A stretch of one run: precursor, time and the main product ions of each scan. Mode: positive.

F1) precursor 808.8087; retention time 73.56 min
+++ (> 30 %): 184.220, 629.903, 647.776, 695.327, 711.683, 750.564, 751.549, 755.219, 770.789, 773.868, 791.682, 792.765 | ++ (5–30 %): 269.131, 338.224, 446.005, 569.591, 595.590, 697.656, 712.457, 721.635, 780.192, 785.034

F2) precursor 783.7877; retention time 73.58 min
+++ (> 30 %): 184.043, 724.662 | ++ (5–30 %): 185.002, 600.635, 602.845, 603.753, 621.730, 723.772, 725.726, 765.757, 767.131 | + (≤ 5 %): 221.175, 387.318, 393.378, 453.554, 475.528, 496.454, 595.639, 643.230, 726.713, 727.785, 747.563

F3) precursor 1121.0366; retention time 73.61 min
+++ (> 30 %): 707.368, 1094.907, 1103.321 | ++ (5–30 %): 679.661, 693.842, 749.620, 764.279, 822.055, 841.987, 864.690, 978.948, 985.221, 995.170, 1008.018, 1021.120, 1047.127, 1061.063, 1064.256, 1071.839, 1074.191, 1093.372, 1104.254

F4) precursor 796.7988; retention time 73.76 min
+++ (> 30 %): 655.578, 779.553 | ++ (5–30 %): 381.651, 410.469, 423.425, 424.433, 425.432, 438.519, 453.407, 481.582, 495.605, 508.651, 509.741, 523.706, 616.743, 634.628, 656.199, 753.498, 763.758, 778.212 | + (≤ 5 %): 482.336, 603.294

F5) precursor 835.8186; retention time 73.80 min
+++ (> 30 %): 184.032, 776.687, 817.877, 819.053 | ++ (5–30 %): 185.154, 283.261, 369.746, 507.426, 519.423, 524.586, 526.586, 538.190, 539.351, 649.524, 690.433, 723.882, 740.845, 748.750, 751.600, 792.824, 793.912, 800.322

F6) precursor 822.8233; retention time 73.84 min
+++ (> 30 %): 763.645, 805.852, 806.901 | ++ (5–30 %): 365.202, 423.086, 441.325, 485.445, 493.386, 515.355, 525.450, 550.796, 567.443, 632.750, 667.553, 683.815, 733.108, 768.860, 777.816, 787.723, 791.225, 792.765, 796.964

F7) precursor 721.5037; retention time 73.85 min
+++ (> 30 %): 184.073 | ++ (5–30 %): 111.893, 119.918, 199.922, 288.176, 357.781, 413.489, 456.016, 578.420, 663.555

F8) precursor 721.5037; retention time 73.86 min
+++ (> 30 %): 703.163, 703.949 | ++ (5–30 %): 184.107, 437.454, 490.565, 515.445, 531.543, 575.205, 626.714, 630.849, 633.639, 647.505, 650.991, 659.639, 661.404, 662.043, 663.916, 667.788, 679.449, 692.842, 694.497, 704.649

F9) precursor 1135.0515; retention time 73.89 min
+++ (> 30 %): 335.197, 668.668, 882.683, 970.302, 1077.008, 1079.012, 1089.039, 1107.329, 1116.235, 1117.383, 1118.331 | ++ (5–30 %): 609.721, 853.678, 876.981, 888.773, 975.143, 995.161, 1046.999, 1076.065, 1084.078, 1087.348, 1088.247

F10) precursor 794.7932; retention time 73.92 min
+++ (> 30 %): 615.828, 633.718, 654.724, 735.721, 777.840 | ++ (5–30 %): 264.296, 297.331, 298.129, 353.298, 382.678, 401.440, 409.200, 508.748, 509.666, 522.592, 535.591, 536.538, 564.647, 617.773, 652.690, 739.946, 751.865

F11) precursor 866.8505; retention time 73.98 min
+++ (> 30 %): 500.292, 683.521, 782.765, 790.912, 806.766, 807.590, 808.759, 848.728 | ++ (5–30 %): 351.294, 433.244, 457.096, 467.520, 474.386, 497.073, 593.806, 609.555, 679.656, 752.763, 792.762, 819.627, 827.293, 839.218

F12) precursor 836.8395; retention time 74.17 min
+++ (> 30 %): 652.720 | ++ (5–30 %): 311.234, 423.349, 561.431, 654.678, 739.843, 759.620, 777.757, 778.790, 810.105, 819.521, 821.134, 823.129 | + (≤ 5 %): 387.283, 465.346, 472.372, 572.754, 651.577, 669.854, 714.587, 793.619, 801.878

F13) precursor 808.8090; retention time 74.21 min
+++ (> 30 %): 184.059, 339.372, 625.697, 628.813, 721.484, 749.464, 764.815, 790.748, 800.272 | ++ (5–30 %): 255.220, 412.506, 479.371, 524.415, 621.239, 678.483, 708.781, 710.441, 713.425, 720.696, 750.396, 765.841, 791.627

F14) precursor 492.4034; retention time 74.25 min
+++ (> 30 %): 447.355 | ++ (5–30 %): 474.333, 475.375 | + (≤ 5 %): 182.193, 224.015, 295.285, 311.252, 341.264, 345.388, 362.372, 372.330, 404.298, 405.339, 415.449, 416.257, 417.435, 428.736, 434.253, 446.205, 448.166, 450.431, 456.670

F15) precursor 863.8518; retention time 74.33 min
+++ (> 30 %): 301.367, 323.189, 328.149, 538.193, 571.834, 575.832, 619.578, 678.942, 758.799, 776.659, 803.763, 805.712, 845.109, 845.771, 846.981 | ++ (5–30 %): 436.329, 511.609, 621.690, 641.710, 643.657, 708.686, 804.962

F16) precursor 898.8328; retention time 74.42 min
+++ (> 30 %): 423.366, 457.471, 479.693, 577.698, 601.852, 757.576, 840.196, 880.351, 881.149, 881.923 | ++ (5–30 %): 438.421, 451.492, 586.527, 599.739, 602.500, 692.687, 713.603, 715.859, 782.176, 840.918, 854.562, 855.755

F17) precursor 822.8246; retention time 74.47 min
+++ (> 30 %): 507.695, 804.803 | ++ (5–30 %): 184.118, 409.497, 493.663, 508.407, 535.689, 541.029, 594.340, 639.610, 653.703, 679.526, 681.723, 722.781, 754.068, 758.959, 778.388, 781.116, 797.051, 804.182, 805.706, 806.780

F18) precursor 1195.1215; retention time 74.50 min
+++ (> 30 %): 847.995, 1106.963, 1135.271, 1177.128, 1178.431 | ++ (5–30 %): 407.354, 729.355, 785.555, 851.972, 894.450, 921.934, 937.358, 967.114, 1051.364, 1067.247, 1079.038, 1137.871, 1144.036, 1146.260, 1159.143, 1161.365, 1164.702

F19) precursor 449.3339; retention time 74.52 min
+++ (> 30 %): 290.248, 431.415 | ++ (5–30 %): 142.186, 155.015, 173.210, 193.184, 279.319, 287.318, 289.350, 291.285, 319.096, 328.385, 333.244, 346.908, 389.302, 390.194, 391.284, 407.227, 432.317, 433.204 | + (≤ 5 %): 197.192, 405.442

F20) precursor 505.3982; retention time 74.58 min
+++ (> 30 %): 487.434 | ++ (5–30 %): 195.060, 297.162, 389.480, 411.348, 417.447, 419.729, 428.456, 429.387, 431.399, 445.408, 447.316, 459.528, 460.458, 478.419, 488.409, 496.259, 496.979 | + (≤ 5 %): 295.277, 367.335, 385.291, 462.351

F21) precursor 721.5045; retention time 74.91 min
+++ (> 30 %): 184.073 | ++ (5–30 %): 103.873, 114.001, 228.918, 236.786, 262.706, 293.285, 450.284, 680.800

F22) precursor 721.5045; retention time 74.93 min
+++ (> 30 %): 184.154, 661.635, 703.641, 704.714 | ++ (5–30 %): 454.390, 479.390, 493.357, 499.518, 535.626, 577.517, 578.560, 595.604, 606.730, 633.651, 636.154, 641.477, 663.661, 665.585, 676.827, 677.472, 685.741, 711.725

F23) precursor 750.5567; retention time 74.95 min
+++ (> 30 %): 364.257, 390.317, 609.608, 732.688 | ++ (5–30 %): 239.167, 361.363, 365.293, 366.339, 385.167, 386.292, 507.552, 545.695, 652.718, 687.612, 690.383, 692.824, 705.704, 707.650, 715.634, 718.625, 731.820, 733.653

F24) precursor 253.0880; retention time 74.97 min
+++ (> 30 %): 193.050, 210.981, 217.210, 235.159 | ++ (5–30 %): 109.024, 127.135, 137.117, 151.128, 168.956, 175.054, 177.044, 179.153, 181.147, 195.141, 197.244, 207.139, 234.261, 236.182 | + (≤ 5 %): 133.087, 148.102, 161.122, 225.167

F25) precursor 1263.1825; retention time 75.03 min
+++ (> 30 %): 1203.090, 1245.513, 1246.315 | ++ (5–30 %): 413.418, 459.444, 463.707, 575.668, 671.533, 723.742, 1008.960, 1048.320, 1225.414, 1244.737

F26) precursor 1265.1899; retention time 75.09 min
+++ (> 30 %): 1247.963 | ++ (5–30 %): 297.141, 422.254, 583.658, 694.542, 726.713, 851.897, 893.665, 898.744, 920.035, 934.053, 1022.990, 1110.073, 1125.143, 1166.075, 1192.393, 1204.464, 1207.409, 1218.589, 1223.489, 1248.726 | + (≤ 5 %): 1219.720

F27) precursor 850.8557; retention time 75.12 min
+++ (> 30 %): 381.410, 508.176, 536.701, 551.768, 552.787, 578.710, 777.538, 782.340, 793.297, 793.904, 833.710, 834.731 | ++ (5–30 %): 322.081, 508.815, 522.632, 535.376, 553.904, 561.537, 669.689, 693.524, 746.326, 791.262

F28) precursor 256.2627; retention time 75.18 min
+++ (> 30 %): 196.115, 214.149, 220.065, 238.273, 239.180 | ++ (5–30 %): 88.090, 102.129, 113.092, 123.106, 130.087, 135.003, 144.147, 153.022, 158.120, 164.121, 197.141, 198.256, 210.097, 212.076, 212.931, 221.199, 235.206

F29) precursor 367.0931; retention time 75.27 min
+++ (> 30 %): 104.016, 107.084, 109.101, 111.119, 123.080, 123.093, 123.116, 125.095, 131.825, 135.118, 137.107, 159.117, 163.974, 187.871, 222.941, 297.720, 299.876, 309.040, 326.225, 349.297

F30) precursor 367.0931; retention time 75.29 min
+++ (> 30 %): 308.995, 340.069 | ++ (5–30 %): 349.267 | + (≤ 5 %): 135.148, 193.132, 233.261, 255.293, 269.261, 279.301, 307.216, 321.291, 325.342, 331.349, 339.115, 348.305, 350.319

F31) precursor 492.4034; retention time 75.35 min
+++ (> 30 %): 447.339 | ++ (5–30 %): 432.395, 446.721, 474.558, 475.297 | + (≤ 5 %): 221.279, 270.108, 281.119, 282.241, 289.222, 334.185, 363.433, 384.918, 405.350, 418.418, 433.358, 434.506, 435.413, 448.247, 456.210, 457.522, 483.298

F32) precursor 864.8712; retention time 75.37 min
+++ (> 30 %): 480.483, 507.594, 508.604, 536.478, 683.518, 805.797 | ++ (5–30 %): 243.202, 331.134, 367.337, 451.515, 466.520, 522.574, 564.684, 601.243, 680.557, 771.608, 780.705, 807.644, 808.951, 820.115, 830.914, 847.716

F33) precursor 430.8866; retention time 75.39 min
+++ (> 30 %): 319.000, 321.034 | ++ (5–30 %): 208.925, 211.026, 413.340 | + (≤ 5 %): 311.358, 320.391, 343.145, 372.367, 400.886, 412.392

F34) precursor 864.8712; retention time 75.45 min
+++ (> 30 %): 395.484, 396.102, 479.567, 535.576, 679.774, 721.299, 780.853, 805.736, 806.661, 846.929 | ++ (5–30 %): 184.116, 442.421, 521.820, 563.614, 650.704, 662.464, 704.594, 783.285, 804.769, 820.635, 821.799, 856.394

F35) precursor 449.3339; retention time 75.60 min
+++ (> 30 %): 431.383 | ++ (5–30 %): 86.114, 99.119, 123.083, 141.164, 142.126, 290.223, 291.196, 309.222, 361.187, 365.240, 389.263, 391.201, 393.111, 407.167, 417.175, 422.348, 430.237, 432.344, 433.150 | + (≤ 5 %): 315.227, 404.275

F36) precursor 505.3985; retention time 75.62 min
+++ (> 30 %): 487.402 | ++ (5–30 %): 256.060, 281.160, 285.009, 337.373, 343.237, 349.234, 392.394, 411.257, 417.356, 445.274, 447.327, 469.288, 478.390, 488.315, 489.198, 497.220 | + (≤ 5 %): 197.172, 245.106, 317.335, 448.509, 461.180

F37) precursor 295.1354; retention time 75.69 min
+++ (> 30 %): 277.204 | ++ (5–30 %): 136.978, 165.175, 193.172, 235.164, 237.140, 249.312, 253.195, 259.149, 267.234, 278.177 | + (≤ 5 %): 115.126, 151.143, 161.151, 167.143, 169.173, 195.140, 199.070, 217.205, 238.172, 241.188, 263.249

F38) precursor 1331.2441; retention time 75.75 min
+++ (> 30 %): 1315.336 | ++ (5–30 %): 337.378, 501.368, 613.488, 844.789, 1272.316, 1314.572 | + (≤ 5 %): 331.347, 367.383, 369.416, 449.523, 463.319, 529.441, 600.648, 669.800, 700.769, 738.719, 919.117, 1028.130, 1081.260, 1139.181, 1274.803

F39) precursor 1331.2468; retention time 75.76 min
+++ (> 30 %): 625.775, 1276.582, 1299.726, 1313.622, 1314.452 | ++ (5–30 %): 331.325, 433.663, 531.521, 817.556, 823.839, 858.129, 860.008, 863.774, 1025.904, 1218.378, 1241.399, 1271.385, 1301.559, 1316.645, 1329.310

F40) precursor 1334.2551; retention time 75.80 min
+++ (> 30 %): 1272.785, 1274.415, 1316.328, 1317.437 | ++ (5–30 %): 382.364, 397.423, 552.623, 710.636, 830.813, 864.975, 878.159, 1024.236, 1034.090, 1055.995, 1110.194, 1153.277, 1193.122, 1273.751, 1276.508, 1288.433, 1291.402, 1315.399

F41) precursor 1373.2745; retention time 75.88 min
+++ (> 30 %): 649.700, 1319.398, 1336.224, 1355.638 | ++ (5–30 %): 876.033, 915.779, 996.678, 1076.367, 1093.783, 1136.070, 1210.776, 1268.638, 1275.382, 1311.465, 1313.475, 1316.361, 1322.216, 1327.484, 1331.063, 1337.473, 1354.588, 1356.608

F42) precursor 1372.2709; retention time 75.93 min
+++ (> 30 %): 389.271, 644.614, 868.051, 938.313, 985.645, 1190.675, 1208.106, 1225.919, 1242.102, 1287.499, 1297.999, 1304.495, 1309.510, 1310.814, 1311.714, 1312.492, 1325.748, 1334.435, 1344.770, 1353.348, 1354.598

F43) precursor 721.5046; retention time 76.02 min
+++ (> 30 %): 184.092, 580.664, 595.506, 606.620, 647.519, 661.405, 663.587, 686.837, 702.848, 703.652, 704.804 | ++ (5–30 %): 183.049, 415.345, 501.441, 533.633, 578.490, 588.706, 612.002, 636.502, 675.916, 685.747, 692.472

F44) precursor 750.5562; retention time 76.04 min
+++ (> 30 %): 364.205, 390.302, 609.536, 732.738 | ++ (5–30 %): 184.044, 313.214, 361.325, 365.370, 385.296, 387.203, 577.484, 604.183, 635.588, 692.738, 705.601, 706.426, 707.615, 714.580, 715.733, 731.634, 733.715, 740.937

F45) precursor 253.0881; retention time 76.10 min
+++ (> 30 %): 210.977, 235.122 | ++ (5–30 %): 139.113, 174.970, 177.008, 179.055, 193.023, 195.045, 197.136, 207.225, 217.155, 236.214 | + (≤ 5 %): 117.148, 123.108, 141.028, 151.087, 165.201, 181.139, 183.157, 193.923, 196.229, 221.086

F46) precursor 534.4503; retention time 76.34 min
+++ (> 30 %): 498.883, 516.521, 517.514 | ++ (5–30 %): 250.274, 272.046, 277.280, 312.290, 347.194, 397.247, 416.168, 439.516, 444.343, 447.380, 458.409, 461.536, 474.543, 475.318, 476.473, 477.444, 489.424, 492.298, 518.194

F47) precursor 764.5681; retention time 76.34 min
+++ (> 30 %): 184.073, 623.503 | ++ (5–30 %): 102.128, 185.077, 186.077 | + (≤ 5 %): 93.070, 95.043, 95.085, 96.072, 97.101, 111.923, 119.085, 133.102, 145.102, 354.279, 380.462, 452.016, 565.745, 569.336, 759.448

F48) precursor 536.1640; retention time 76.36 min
+++ (> 30 %): 149.045, 281.051, 299.061, 344.976 | ++ (5–30 %): 167.055, 221.084, 223.062, 225.042, 239.095, 326.964, 359.028, 415.036 | + (≤ 5 %): 97.101, 108.000, 109.101, 116.073, 174.919, 283.030, 284.960, 341.016, 355.072, 521.487

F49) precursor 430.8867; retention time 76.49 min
+++ (> 30 %): 318.921, 320.891 | ++ (5–30 %): 208.863, 210.996 | + (≤ 5 %): 311.265, 341.148, 342.056, 373.249, 375.297, 412.235, 413.300

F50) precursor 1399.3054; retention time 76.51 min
+++ (> 30 %): 1382.496, 1383.432 | ++ (5–30 %): 407.502, 449.537, 478.438, 734.107, 768.864, 789.769, 831.752, 850.632, 955.143, 1029.036, 1049.319, 1067.038, 1069.144, 1081.958, 1173.447, 1197.671, 1227.404, 1301.460, 1365.655, 1381.551

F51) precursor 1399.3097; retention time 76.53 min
+++ (> 30 %): 297.298, 557.352, 591.863, 940.014, 970.635, 1021.467, 1022.145, 1268.807, 1332.571, 1334.326, 1355.589, 1380.236, 1381.807, 1382.534 | ++ (5–30 %): 895.832, 1344.423

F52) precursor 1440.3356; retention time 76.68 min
+++ (> 30 %): 787.706, 1199.647, 1209.176, 1219.763, 1376.761, 1380.173, 1396.665, 1422.905, 1423.533 | ++ (5–30 %): 644.608, 813.133, 849.398, 1262.411, 1285.650, 1325.033, 1342.669, 1353.713, 1388.582

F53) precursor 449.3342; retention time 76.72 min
+++ (> 30 %): 290.225, 291.258, 431.365, 449.331 | ++ (5–30 %): 141.145, 165.214, 239.178, 281.236, 289.359, 303.248, 305.312, 307.273, 309.333, 313.269, 346.669, 391.199, 393.110, 406.344, 421.477, 432.228, 433.159, 440.927

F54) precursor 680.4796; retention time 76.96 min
+++ (> 30 %): 662.557, 663.462 | ++ (5–30 %): 480.445, 482.419, 485.886, 502.730, 547.463, 575.780, 585.693, 593.390, 595.188, 598.631, 603.497, 604.491, 620.378, 623.700, 624.565, 635.403, 639.470, 645.577, 652.329, 664.495

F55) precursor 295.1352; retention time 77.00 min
+++ (> 30 %): 277.242 | ++ (5–30 %): 173.176, 207.222, 217.122, 221.175, 235.148, 249.277, 253.145, 259.183, 263.191, 267.208, 278.175 | + (≤ 5 %): 125.122, 159.903, 177.215, 179.145, 193.222, 195.230, 205.190, 237.177, 238.196, 251.257

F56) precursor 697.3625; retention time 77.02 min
+++ (> 30 %): 311.290, 599.601, 637.421, 678.874, 679.544, 680.390 | ++ (5–30 %): 195.119, 265.055, 312.307, 322.727, 340.157, 407.356, 467.251, 469.323, 480.468, 499.533, 573.800, 577.540, 623.523, 638.862, 660.902, 681.641

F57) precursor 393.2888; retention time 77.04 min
+++ (> 30 %): 375.376 | ++ (5–30 %): 133.009, 148.971, 178.036, 220.265, 237.154, 249.131, 279.241, 280.329, 281.317, 305.264, 319.341, 322.399, 329.200, 333.340, 347.654, 351.184, 357.269, 363.247, 365.246, 384.259 | + (≤ 5 %): 331.290

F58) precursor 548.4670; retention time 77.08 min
+++ (> 30 %): 264.291, 530.593, 531.491 | ++ (5–30 %): 282.352, 305.227, 306.245, 341.323, 436.419, 489.522, 490.254, 502.685, 505.520, 518.652, 539.884, 540.564 | + (≤ 5 %): 252.219, 284.351, 360.260, 461.444, 474.210, 503.653, 513.393

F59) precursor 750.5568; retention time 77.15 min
+++ (> 30 %): 364.283, 365.290, 390.246, 609.620, 732.771 | ++ (5–30 %): 184.170, 292.226, 361.264, 366.339, 387.400, 608.632, 652.753, 665.259, 676.444, 689.654, 692.798, 705.652, 706.653, 707.880, 722.506, 731.951, 733.782

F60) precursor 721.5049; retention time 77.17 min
+++ (> 30 %): 661.476, 702.792, 703.727, 704.688, 721.497 | ++ (5–30 %): 184.077, 309.233, 331.221, 354.106, 455.284, 535.295, 551.234, 571.679, 580.703, 591.435, 595.438, 606.949, 623.597, 636.900, 645.156, 647.498, 685.638

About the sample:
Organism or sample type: Mus musculus
Mass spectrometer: LTQ Orbitrap Velos
Preparation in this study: MPLEx chloroform/methanol extraction of homogenized cortex, lipid phase analysed by reversed-phase LC-MS/MS (C18 HSS T3 150 mm column), positive mode, LTQ Orbitrap Velos.
Study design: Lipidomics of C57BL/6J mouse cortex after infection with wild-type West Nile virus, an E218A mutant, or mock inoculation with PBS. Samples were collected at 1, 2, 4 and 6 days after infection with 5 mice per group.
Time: 1 days
Treatment: mock (PBS)
Method: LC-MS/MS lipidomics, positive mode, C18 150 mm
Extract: MPLEx chloroform/methanol, lipid phase
Strain: C57BL/6J
Material: brain cortex
Data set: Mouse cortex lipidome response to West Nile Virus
